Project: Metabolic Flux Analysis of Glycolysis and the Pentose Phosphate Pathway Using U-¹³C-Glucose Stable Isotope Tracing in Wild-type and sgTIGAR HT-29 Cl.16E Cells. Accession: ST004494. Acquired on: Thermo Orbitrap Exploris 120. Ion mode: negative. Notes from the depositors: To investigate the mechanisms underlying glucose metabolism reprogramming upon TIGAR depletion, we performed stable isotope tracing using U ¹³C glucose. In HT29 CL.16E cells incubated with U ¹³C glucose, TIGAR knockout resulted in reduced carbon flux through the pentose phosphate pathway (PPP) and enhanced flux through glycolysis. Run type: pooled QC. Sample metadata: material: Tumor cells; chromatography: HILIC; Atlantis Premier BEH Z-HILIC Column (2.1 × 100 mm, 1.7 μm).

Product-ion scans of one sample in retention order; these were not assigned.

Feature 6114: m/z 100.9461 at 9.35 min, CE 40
ions <- data.frame(m_z = c(100.9462, 79.9608, 64.0533, 59.0139),
  int = c(999, 82, 81, 103))

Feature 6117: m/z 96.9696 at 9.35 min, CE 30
ions <- data.frame(m_z = c(96.9695, 78.9664, 78.9593),
  int = c(425, 241, 999))

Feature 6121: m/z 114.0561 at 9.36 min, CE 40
ions <- data.frame(m_z = c(114.0560, 87.0316, 82.0908),
  int = c(999, 63, 53))

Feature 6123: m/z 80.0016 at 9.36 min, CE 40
ions <- data.frame(m_z = c(80.0016, 55.1936),
  int = c(999, 22))

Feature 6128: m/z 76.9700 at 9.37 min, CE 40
ions <- data.frame(m_z = c(76.9701, 60.3966, 57.0002),
  int = c(999, 71, 81))

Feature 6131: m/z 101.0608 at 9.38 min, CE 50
ions <- data.frame(m_z = c(101.0609, 59.0262, 59.0140),
  int = c(999, 45, 72))

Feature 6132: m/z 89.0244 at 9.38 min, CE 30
ions <- data.frame(m_z = c(89.0245, 84.9701, 70.3629),
  int = c(999, 48, 46))

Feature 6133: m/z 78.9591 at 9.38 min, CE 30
ions <- data.frame(m_z = c(78.9593, 69.5665, 69.1231, 58.1375),
  int = c(999, 250, 252, 242))

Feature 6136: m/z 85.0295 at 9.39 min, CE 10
ions <- data.frame(m_z = c(85.0295, 57.9937),
  int = c(999, 127))

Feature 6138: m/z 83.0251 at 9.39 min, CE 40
ions <- data.frame(m_z = c(83.0250, 80.9184, 71.0774),
  int = c(999, 73, 73))

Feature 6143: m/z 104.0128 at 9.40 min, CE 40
ions <- data.frame(m_z = c(104.0130, 62.9209, 61.9887),
  int = c(999, 52, 57))

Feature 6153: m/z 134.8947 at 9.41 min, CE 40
ions <- data.frame(m_z = c(134.8949, 108.0317, 99.9261, 93.0207, 92.0256, 66.0098, 65.0146),
  int = c(999, 155, 45, 146, 22, 287, 22))
